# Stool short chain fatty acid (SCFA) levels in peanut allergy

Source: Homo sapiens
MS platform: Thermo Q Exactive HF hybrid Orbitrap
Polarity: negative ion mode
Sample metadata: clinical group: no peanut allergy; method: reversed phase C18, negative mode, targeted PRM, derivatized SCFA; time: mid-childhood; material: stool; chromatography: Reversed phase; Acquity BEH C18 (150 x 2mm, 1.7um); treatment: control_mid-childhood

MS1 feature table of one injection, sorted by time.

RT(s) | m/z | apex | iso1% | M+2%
356 | 216.9372 | 5.5e3 | - | -
356 | 174.0016 | 8.8e3 | - | -
356 | 215.9266 | 5.4e3 | - | -
357 | 481.8778 | 6.3e3 | - | -
357 | 468.8978 | 6.2e3 | - | -
357 | 418.8469 | 5.7e3 | - | -
357 | 350.8590 | 9.6e3 | - | -
357 | 235.9626 | 6.2e3 | - | -
357 | 342.8255 | 5.9e3 | - | -
357 | 222.9063 | 5.6e3 | - | -
357 | 298.8750 | 5.3e3 | - | -
357 | 326.8551 | 5.2e3 | - | -
357 | 409.0776 | 3.0e4 | 21 | -
357 | 404.0857 | 3.0e4 | 18 | -
357 | 377.0667 | 2.3e4 | - | -
357 | 221.1045 | 6.9e3 | - | -
357 | 282.8802 | 5.9e3 | - | -
357 | 225.0620 | 5.1e3 | - | -
358 | 455.0832 | 9.5e3 | - | -
358 | 379.0637 | 6.6e3 | - | -
358 | 323.9099 | 5.7e3 | - | -
358 | 280.9388 | 5.3e3 | - | -
358 | 189.1321 | 1.7e4 | - | -
358 | 405.0674 | 1.2e4 | - | -
358 | 327.0509 | 1.1e4 | - | -
358 | 277.0948 | 7.2e3 | - | -
358 | 477.0652 | 6.9e3 | - | -
358 | 256.9375 | 6.6e3 | - | -
358 | 199.0974 | 6.0e3 | - | -
358 | 433.8378 | 6.0e3 | - | -
358 | 248.9098 | 5.8e3 | - | -
358 | 237.9078 | 5.8e3 | - | -
358 | 345.8649 | 5.1e3 | - | -
358 | 200.9976 | 1.9e4 | - | -
358 | 340.0905 | 8.3e3 | - | -
358 | 179.0345 | 7.9e3 | - | -
358 | 323.1003 | 6.3e3 | - | -
358 | 161.8935 | 5.8e3 | - | -
358 | 249.9194 | 8.7e3 | - | -
358 | 267.8873 | 7.6e3 | - | -
358 | 284.9549 | 5.4e3 | - | -
359 | 174.9151 | 2.4e4 | - | -
359 | 222.9196 | 5.4e3 | - | -
359 | 234.7617 | 5.3e3 | - | -
359 | 242.8764 | 6.5e3 | - | -
359 | 254.9419 | 6.5e3 | - | -
359 | 293.1262 | 1.5e4 | - | -
359 | 301.9349 | 1.0e4 | - | -
359 | 283.9298 | 6.4e3 | - | -
359 | 398.8874 | 6.0e3 | - | -
359 | 355.8940 | 6.0e3 | - | -
359 | 246.8866 | 6.0e3 | - | -
359 | 384.8758 | 5.6e3 | - | -
359 | 434.8744 | 5.5e3 | - | -
359 | 418.8470 | 5.3e3 | - | -
360 | 265.8904 | 2.0e4 | - | -
360 | 356.1220 | 8.4e3 | - | -
360 | 172.8675 | 8.3e3 | - | -
360 | 300.9197 | 7.3e3 | - | -
360 | 173.1179 | 6.1e3 | - | -
360 | 416.2426 | 7.0e3 | - | -
360 | 245.1608 | 9.3e3 | - | -
360 | 166.9428 | 6.0e3 | - | -
360 | 166.0137 | 5.5e3 | - | -
360 | 240.9250 | 5.3e3 | - | -
360 | 291.8657 | 6.1e3 | - | -
361 | 174.9137 | 2.0e4 | - | -
361 | 235.8610 | 1.2e4 | - | -
361 | 492.8067 | 6.2e3 | - | -
361 | 164.9987 | 6.1e3 | - | -
361 | 178.9937 | 5.8e3 | - | -
362 | 278.9716 | 6.5e3 | - | -
362 | 196.9436 | 6.3e3 | - | -
362 | 180.9306 | 8.5e3 | - | -
362 | 183.9128 | 7.1e3 | - | -
362 | 226.8998 | 6.0e3 | - | -
362 | 174.9155 | 1.7e4 | - | -
362 | 199.8993 | 1.2e4 | - | -
362 | 168.0021 | 1.1e4 | - | -
362 | 235.8635 | 1.1e4 | - | -
362 | 170.8704 | 1.1e4 | - | -
362 | 239.1231 | 6.1e3 | - | -
362 | 234.7617 | 5.8e3 | - | -
362 | 250.8844 | 5.1e3 | - | -
363 | 151.0394 | 6.5e3 | - | -
363 | 271.9024 | 5.7e3 | - | -
363 | 261.1349 | 8.4e3 | - | -
363 | 287.9133 | 5.9e3 | - | -
363 | 288.9015 | 5.5e3 | - | -
363 | 186.9336 | 5.4e3 | - | -
363 | 462.8798 | 1.2e4 | - | -
363 | 189.1321 | 7.4e3 | - | -
363 | 229.9374 | 1.0e4 | - | -
363 | 187.8885 | 5.9e3 | - | -
363 | 345.8649 | 5.4e3 | - | -
363 | 169.0865 | 5.2e3 | - | -
364 | 241.8923 | 1.2e4 | - | -
364 | 265.1312 | 1.1e4 | - | -
364 | 284.9549 | 5.2e3 | - | -
364 | 339.9120 | 1.1e4 | - | -
364 | 191.9315 | 1.5e4 | - | -
364 | 214.9486 | 5.7e3 | - | -
365 | 235.9904 | 1.5e4 | - | -
365 | 232.9983 | 8.2e3 | - | -
365 | 334.8812 | 6.6e3 | - | -
365 | 464.8794 | 5.8e3 | - | -
365 | 482.8128 | 5.8e3 | - | -
365 | 181.9265 | 5.7e3 | - | -
365 | 289.8908 | 5.2e3 | - | -
365 | 174.9966 | 2.5e4 | - | -
365 | 224.9135 | 1.1e4 | - | -
365 | 288.9152 | 5.4e3 | - | -
365 | 184.8894 | 5.3e3 | - | -
365 | 315.8645 | 8.4e3 | - | -
365 | 207.9759 | 7.3e3 | - | -
365 | 152.9248 | 6.6e3 | - | -
365 | 270.9490 | 5.6e3 | - | -
365 | 228.9942 | 5.2e3 | - | -
365 | 153.9961 | 1.0e4 | - | -
365 | 334.0664 | 9.3e3 | - | -
365 | 265.9111 | 7.8e3 | - | -
365 | 240.9032 | 6.0e3 | - | -
365 | 447.9105 | 5.5e3 | - | -
366 | 171.0195 | 7.6e3 | - | -
366 | 307.1054 | 7.5e3 | - | -
366 | 215.0099 | 2.6e4 | - | -
366 | 237.8978 | 8.2e3 | - | -
366 | 339.9098 | 7.0e3 | - | -
366 | 277.0947 | 6.8e3 | - | -
366 | 222.9063 | 5.3e3 | - | -
367 | 243.0301 | 8.2e3 | - | -
367 | 199.0022 | 7.5e3 | - | -
367 | 434.8744 | 5.2e3 | - | -
367 | 166.0138 | 5.1e3 | - | -
368 | 416.1434 | 1.0e4 | - | -
368 | 237.9079 | 5.8e3 | - | -
368 | 458.8629 | 5.4e3 | - | -
368 | 291.0742 | 1.4e4 | - | -
368 | 389.1245 | 1.1e4 | - | -
368 | 151.0118 | 5.7e3 | - | -
368 | 386.0965 | 5.6e3 | - | -
368 | 464.8795 | 5.3e3 | - | -
368 | 395.9094 | 1.5e4 | - | -
368 | 199.8994 | 1.1e4 | - | -
368 | 273.9238 | 1.0e4 | - | -
368 | 312.9359 | 1.0e4 | - | -
368 | 365.8900 | 8.8e3 | - | -
368 | 310.8583 | 5.8e3 | - | -
368 | 421.1354 | 5.6e3 | - | -
368 | 323.1004 | 1.3e4 | - | -
368 | 308.9076 | 6.1e3 | - | -
368 | 240.9250 | 5.3e3 | - | -
369 | 252.0993 | 6.8e3 | - | -
369 | 433.8377 | 5.8e3 | - | -
369 | 189.0166 | 5.3e3 | - | -
369 | 298.8750 | 5.2e3 | - | -
369 | 339.9119 | 9.8e3 | - | -
369 | 228.9604 | 9.7e3 | - | -
369 | 392.8704 | 7.5e3 | - | -
369 | 447.9104 | 6.6e3 | - | -
369 | 377.8446 | 6.1e3 | - | -
369 | 290.9496 | 5.5e3 | - | -
369 | 355.8560 | 8.0e3 | - | -
369 | 171.0195 | 6.6e3 | - | -
369 | 296.0893 | 5.2e3 | - | -
369 | 174.9142 | 2.5e4 | - | -
369 | 235.8614 | 1.5e4 | - | -
369 | 370.8875 | 1.3e4 | - | -
369 | 182.9456 | 7.8e3 | - | -
369 | 242.8759 | 7.0e3 | - | -
369 | 166.9428 | 5.9e3 | - | -
370 | 263.1505 | 9.3e3 | - | -
370 | 163.0395 | 5.9e3 | - | -
370 | 411.8557 | 5.5e3 | - | -
370 | 191.1447 | 7.5e3 | - | -
370 | 270.9490 | 5.8e3 | - | -
370 | 199.8991 | 9.9e3 | - | -
370 | 155.0707 | 5.7e3 | - | -
370 | 249.9052 | 5.6e3 | - | -
370 | 345.8649 | 5.7e3 | - | -
370 | 166.0138 | 5.2e3 | - | -
370 | 239.0539 | 5.2e3 | - | -
371 | 400.9102 | 7.0e3 | - | -
371 | 214.9486 | 5.9e3 | - | -
371 | 241.1025 | 1.0e4 | - | -
371 | 231.9557 | 6.6e3 | - | -
371 | 373.2564 | 5.8e3 | - | -
371 | 174.9976 | 2.0e4 | - | -
371 | 215.0098 | 1.9e4 | - | -
371 | 318.9528 | 6.7e3 | - | -
371 | 284.9550 | 5.1e3 | - | -
372 | 377.8583 | 5.7e3 | - | -
372 | 406.0924 | 6.6e3 | - | -
372 | 295.0512 | 1.1e4 | - | -
372 | 463.8970 | 6.7e3 | - | -
372 | 481.8777 | 6.5e3 | - | -
372 | 272.9448 | 6.3e3 | - | -
372 | 389.1023 | 5.6e3 | - | -
372 | 282.8802 | 5.2e3 | - | -
372 | 179.9808 | 5.1e3 | - | -
372 | 171.0658 | 2.9e4 | - | -
372 | 407.2059 | 1.1e4 | - | -
372 | 237.9248 | 8.0e3 | - | -
372 | 423.0086 | 7.8e3 | - | -
372 | 333.0849 | 6.6e3 | - | -
372 | 354.8965 | 6.5e3 | - | -
372 | 434.8743 | 6.1e3 | - | -
372 | 169.0865 | 5.5e3 | - | -
373 | 365.8900 | 1.3e4 | - | -
373 | 197.0429 | 6.0e3 | - | -
373 | 226.9114 | 5.5e3 | - | -
373 | 369.9226 | 5.3e3 | - | -
373 | 239.9353 | 5.1e3 | - | -
373 | 199.8992 | 1.1e4 | - | -
373 | 238.0834 | 1.0e4 | - | -
373 | 168.9056 | 8.2e3 | - | -
373 | 384.8758 | 6.1e3 | - | -
373 | 423.8439 | 5.3e3 | - | -
373 | 296.8909 | 6.5e3 | - | -
373 | 288.9152 | 6.2e3 | - | -
373 | 316.8971 | 5.9e3 | - | -
374 | 249.9052 | 5.5e3 | - | -
374 | 226.9006 | 5.2e3 | - | -
374 | 354.9674 | 1.3e4 | - | -
374 | 355.9570 | 1.2e4 | - | -
374 | 268.0945 | 1.1e4 | - | -
374 | 258.0656 | 8.8e3 | - | -
374 | 342.8255 | 6.8e3 | - | -
374 | 261.8929 | 6.6e3 | - | -
374 | 371.0617 | 5.5e3 | - | -
374 | 320.0643 | 2.8e4 | - | -
374 | 325.0561 | 1.6e4 | - | -
374 | 353.9595 | 1.5e4 | - | -
375 | 391.9628 | 9.3e3 | - | -
375 | 356.9652 | 7.3e3 | - | -
375 | 381.9338 | 6.9e3 | - | -
375 | 283.9299 | 6.0e3 | - | -
375 | 163.0395 | 5.8e3 | - | -
375 | 284.9549 | 5.8e3 | - | -
375 | 287.9133 | 5.7e3 | - | -
375 | 259.9197 | 6.8e3 | - | -
375 | 469.9140 | 6.4e3 | - | -
375 | 199.8992 | 1.0e4 | - | -
375 | 291.1106 | 8.6e3 | - | -
375 | 267.8485 | 7.7e3 | - | -
375 | 292.8708 | 5.6e3 | - | -
375 | 229.8744 | 1.1e4 | - | -
376 | 156.9152 | 5.9e3 | - | -
376 | 196.9436 | 5.4e3 | - | -
376 | 183.9128 | 7.9e3 | - | -
376 | 377.8448 | 6.0e3 | - | -
376 | 291.8657 | 5.3e3 | - | -
376 | 244.8884 | 5.4e3 | - | -
376 | 174.9982 | 9.9e3 | - | -
376 | 235.9929 | 6.6e3 | - | -
377 | 400.9102 | 6.9e3 | - | -
377 | 168.9198 | 6.3e3 | - | -
377 | 184.9184 | 1.9e4 | - | -
377 | 234.9344 | 8.0e3 | - | -
377 | 220.9129 | 5.4e3 | - | -
377 | 230.9001 | 5.2e3 | - | -
378 | 171.0195 | 8.1e3 | - | -
378 | 180.8130 | 6.9e3 | - | -
378 | 158.0145 | 6.6e3 | - | -
378 | 276.9227 | 6.1e3 | - | -
378 | 226.9008 | 5.7e3 | - | -
378 | 363.8895 | 5.6e3 | - | -
378 | 199.8993 | 1.2e4 | - | -
378 | 324.9087 | 7.6e3 | - | -
378 | 354.8966 | 6.4e3 | - | -
378 | 234.7617 | 5.7e3 | - | -
378 | 290.8740 | 5.4e3 | - | -
378 | 296.0894 | 9.6e3 | - | -
378 | 214.9486 | 7.0e3 | - | -
378 | 228.9943 | 5.7e3 | - | -
378 | 209.9189 | 5.7e3 | - | -
378 | 174.9962 | 2.4e4 | - | -
378 | 235.9902 | 1.5e4 | - | -
378 | 291.0742 | 1.3e4 | - | -
378 | 181.0157 | 1.1e4 | - | -
378 | 222.9617 | 1.0e4 | - | -
378 | 352.1295 | 7.0e3 | - | -
378 | 243.0105 | 6.6e3 | - | -
378 | 369.9226 | 5.3e3 | - | -
379 | 215.0098 | 3.3e4 | - | -
379 | 347.1377 | 3.3e4 | - | -
379 | 162.8385 | 1.0e4 | - | -
379 | 386.0963 | 9.9e3 | - | -
379 | 351.1478 | 8.0e3 | - | -
379 | 184.8893 | 6.4e3 | - | -
379 | 166.0136 | 5.6e3 | - | -
379 | 303.9326 | 5.1e3 | - | -
379 | 350.0750 | 8.8e3 | - | -
379 | 382.1933 | 5.9e3 | - | -
379 | 320.1186 | 1.2e4 | - | -
379 | 381.1539 | 6.9e3 | - | -
379 | 362.1479 | 7.5e3 | - | -
379 | 344.1107 | 5.4e3 | - | -
380 | 364.1638 | 5.8e3 | - | -
380 | 230.7665 | 6.9e3 | - | -
380 | 423.8437 | 5.9e3 | - | -
380 | 344.9798 | 5.8e3 | - | -
380 | 492.8067 | 5.5e3 | - | -
381 | 199.8992 | 1.2e4 | - | -
381 | 342.1063 | 7.7e3 | - | -
381 | 278.9716 | 7.1e3 | - | -
381 | 256.9375 | 6.3e3 | - | -
381 | 294.9154 | 5.7e3 | - | -
381 | 187.8885 | 5.4e3 | - | -
381 | 279.1104 | 3.0e4 | - | -
381 | 194.9665 | 5.8e3 | - | -
381 | 342.8255 | 5.3e3 | - | -
382 | 300.9197 | 5.9e3 | - | -
382 | 400.1120 | 6.5e3 | - | -
382 | 326.8551 | 5.7e3 | - | -
382 | 337.1162 | 1.5e4 | - | -
382 | 275.1144 | 6.9e3 | - | -
382 | 209.9189 | 5.7e3 | - | -
382 | 181.9265 | 5.2e3 | - | -
382 | 166.9428 | 5.8e3 | - | -
382 | 369.9225 | 5.2e3 | - | -
383 | 215.0098 | 3.1e4 | - | -
383 | 266.0788 | 2.2e4 | - | -
383 | 396.8827 | 6.2e3 | - | -
383 | 219.8626 | 5.5e3 | - | -
383 | 227.9669 | 6.0e3 | - | -
383 | 303.9326 | 5.3e3 | - | -
384 | 339.0741 | 9.5e3 | - | -
384 | 252.9038 | 8.4e3 | - | -
384 | 218.9634 | 5.5e3 | - | -
384 | 174.9968 | 2.4e4 | - | -
384 | 235.9908 | 1.4e4 | - | -
384 | 181.0161 | 1.2e4 | - | -
384 | 207.9845 | 7.0e3 | - | -
384 | 158.0145 | 6.9e3 | - | -
384 | 243.0111 | 6.7e3 | - | -
384 | 345.8649 | 5.9e3 | - | -
384 | 447.9104 | 5.6e3 | - | -
384 | 292.8708 | 5.2e3 | - | -
384 | 180.8127 | 9.1e3 | - | -
385 | 180.9294 | 1.2e4 | - | -
385 | 301.0312 | 7.0e3 | - | -
385 | 384.8632 | 6.5e3 | - | -
385 | 194.9665 | 5.4e3 | - | -
385 | 174.9147 | 2.4e4 | - | -
385 | 187.9415 | 1.5e4 | - | -
385 | 235.8618 | 1.4e4 | - | -
385 | 155.8735 | 6.2e3 | - | -
385 | 250.8845 | 6.2e3 | - | -
385 | 189.0529 | 5.9e3 | - | -
385 | 199.8989 | 1.0e4 | - | -
385 | 352.9201 | 8.0e3 | - | -
385 | 235.9627 | 6.3e3 | - | -
385 | 360.9751 | 5.9e3 | - | -
385 | 367.2186 | 7.9e3 | - | -
385 | 325.9071 | 5.4e3 | - | -
386 | 177.9518 | 6.2e3 | - | -
386 | 365.8900 | 1.1e4 | - | -
386 | 364.2000 | 7.0e3 | - | -
387 | 174.9970 | 2.2e4 | - | -
387 | 292.0582 | 1.5e4 | - | -
387 | 235.9912 | 1.3e4 | - | -
387 | 181.0163 | 1.1e4 | - | -
387 | 207.9849 | 6.3e3 | - | -
387 | 243.0116 | 6.1e3 | - | -
387 | 489.8721 | 8.1e3 | - | -
387 | 271.9024 | 6.3e3 | - | -
387 | 188.8873 | 6.0e3 | - | -
387 | 415.8676 | 6.7e3 | - | -
387 | 249.9052 | 6.0e3 | - | -
387 | 290.9497 | 5.3e3 | - | -
388 | 288.9152 | 6.0e3 | - | -
388 | 283.9298 | 5.5e3 | - | -
388 | 369.9226 | 5.4e3 | - | -
389 | 332.0508 | 3.1e4 | 12 | -
389 | 360.9542 | 2.2e4 | - | -
389 | 362.9519 | 1.4e4 | - | -
389 | 300.0398 | 9.1e3 | - | -
389 | 265.0603 | 7.5e3 | - | -
389 | 434.8737 | 5.2e3 | - | -
389 | 174.9148 | 2.3e4 | - | -
389 | 361.9622 | 1.9e4 | - | -
389 | 363.9599 | 1.5e4 | - | -
389 | 235.8627 | 1.4e4 | - | -
389 | 193.9319 | 6.2e3 | - | -
389 | 345.8650 | 5.4e3 | - | -
389 | 220.0728 | 2.3e4 | - | -
389 | 272.9448 | 6.8e3 | - | -
389 | 378.0564 | 9.5e3 | - | -
389 | 400.0384 | 7.4e3 | - | -
389 | 163.0395 | 6.6e3 | - | -
389 | 323.1004 | 5.7e3 | - | -
389 | 398.9572 | 5.3e3 | - | -
390 | 157.0499 | 1.0e4 | - | -
390 | 401.8835 | 5.3e3 | - | -
390 | 394.0214 | 5.2e3 | - | -
390 | 178.9937 | 6.1e3 | - | -
390 | 166.9428 | 5.3e3 | - | -
390 | 237.9563 | 5.2e3 | - | -
391 | 252.0993 | 1.3e4 | - | -
